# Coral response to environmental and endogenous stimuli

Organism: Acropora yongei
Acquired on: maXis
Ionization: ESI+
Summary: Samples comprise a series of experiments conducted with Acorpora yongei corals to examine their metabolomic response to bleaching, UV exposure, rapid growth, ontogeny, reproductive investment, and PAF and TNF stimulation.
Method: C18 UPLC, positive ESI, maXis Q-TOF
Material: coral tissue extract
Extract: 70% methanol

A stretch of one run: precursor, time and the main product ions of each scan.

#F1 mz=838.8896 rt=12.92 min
strong (>30%): 226.9500 362.9287 430.9130
medium (5-30%): 158.9635 173.0804 227.9665 228.9579 294.9367 320.0723 430.9688 432.9182 498.8964 499.9090 500.8810 566.8857 634.8707 642.8489 701.5118
weak (<5%): 200.9486 203.0243 226.9880 295.9456 336.9207 434.7033 548.8755 567.9031 568.8776 772.8622

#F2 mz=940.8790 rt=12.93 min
strong (>30%): 226.9507 498.9069
medium (5-30%): 158.9603 216.9430 226.9820 227.9529 228.9532 242.9250 270.9772 430.9197 431.9152 437.1882 441.3008 500.2532 537.9270 566.8874 614.4729 634.8760 666.8576 667.8889 668.8587 670.8032 678.8372 700.8268 702.8339 760.2754 841.8531 897.7974

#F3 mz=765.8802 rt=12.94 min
strong (>30%): 226.9507 362.9214 430.9112
medium (5-30%): 158.9659 240.9809 245.9494 354.8958 356.0703 364.9349 375.9471 382.3139 423.8869 426.8141 472.9062 490.8687 491.9154 491.9551 498.8921 514.7973 556.8539 566.8853 609.4021 623.9366 624.8666 634.8903 699.3997 716.1623 763.4065

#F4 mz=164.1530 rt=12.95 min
strong (>30%): 134.0965 135.1036
medium (5-30%): 93.0726 106.0636 107.0756 110.9324 120.0804 122.0934 130.0658 131.0755 133.0882 136.1073 144.0859 148.1117 149.1200 150.1249
weak (<5%): 94.0602 119.0576 121.0861 122.1286 132.0753 135.1742 137.0968

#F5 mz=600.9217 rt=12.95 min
strong (>30%): 158.9641 226.9518 430.9119
medium (5-30%): 90.9839 107.9634 174.9467 201.9605 227.9587 235.1327 272.1114 293.1699 295.9366 326.8927 336.9213 362.9237 363.9263 366.1088 370.3478 391.9170 394.8914 423.9348 433.9134 463.1996 467.2216 467.2776 498.9007 505.9294 566.8853

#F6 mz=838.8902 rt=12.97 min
strong (>30%): 226.9505 362.9265 430.9156
medium (5-30%): 158.9644 159.9628 227.9572 242.9298 280.1273 292.1109 294.9375 295.9511 336.9359 363.9290 364.9312 431.9147 432.9277 441.8214 495.1585 498.9059 499.9115 500.9145 566.8836 634.8811 636.0479 657.1857 702.8481 706.8649 770.8552

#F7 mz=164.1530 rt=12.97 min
strong (>30%): 134.0964 135.1039 149.1194
medium (5-30%): 91.0522 94.0601 103.0561 104.0518 106.0631 107.0863 115.0510 119.0602 120.0805 121.0889 122.0988 133.0881 135.8483 136.1085 138.0924 148.1108 150.1225
weak (<5%): 136.0710 150.0737 150.8916

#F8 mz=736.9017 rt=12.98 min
strong (>30%): 226.9520 294.9389
medium (5-30%): 150.9747 158.9636 218.9183 228.8157 259.9266 336.9259 362.2195 362.9268 362.9623 364.2982 365.9030 376.2383 379.3019 430.9152 462.8610 463.8720 472.9102 498.9072 514.9758 550.9268 566.8961 608.8842 634.8829 638.8516 668.4064 702.9080

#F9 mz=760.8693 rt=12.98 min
strong (>30%): 158.9611 216.9253 226.9514 352.8975 362.9269 430.9057
medium (5-30%): 159.9642 200.9587 265.9743 271.1240 283.1700 286.9130 336.9371 338.9405 381.2851 404.9311 420.8878 421.8906 421.9373 424.1805 472.9122 498.8943 504.8821 575.8719 583.0965 610.8748 757.6854 760.8661

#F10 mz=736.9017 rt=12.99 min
strong (>30%): 226.9528
medium (5-30%): 90.9765 158.9630 227.9572 242.9141 294.9423 336.9253 362.9268 369.0281 379.0119 404.9469 430.9150 431.9056 436.8664 447.9129 488.8864 495.2125 495.5757 498.9029 502.8727 530.0204 530.9051 566.8887 573.1539 601.0826 633.5669 676.8880 702.8710

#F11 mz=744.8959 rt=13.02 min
strong (>30%): 158.9648 226.9524 336.9259 362.9273 404.9248 469.9286 472.9044 540.8873 608.8761
medium (5-30%): 191.0374 228.9581 391.2803 401.9406 405.9243 430.9188 432.9370 450.8882 470.9430 473.9070 473.9494 474.9031 474.9491 542.9010 582.8585 584.8831 676.8532 680.4565 719.8506

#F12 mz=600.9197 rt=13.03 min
strong (>30%): 200.9522 226.9524 362.9280 430.9164
medium (5-30%): 158.9684 216.9302 226.9989 228.9581 242.9301 259.9212 270.9783 294.9410 326.1925 326.8983 328.9063 336.9348 345.1548 394.8818 396.8904 404.9117 406.9688 420.9061 431.9106 446.8741 465.2207 483.1092 502.8766 566.8810
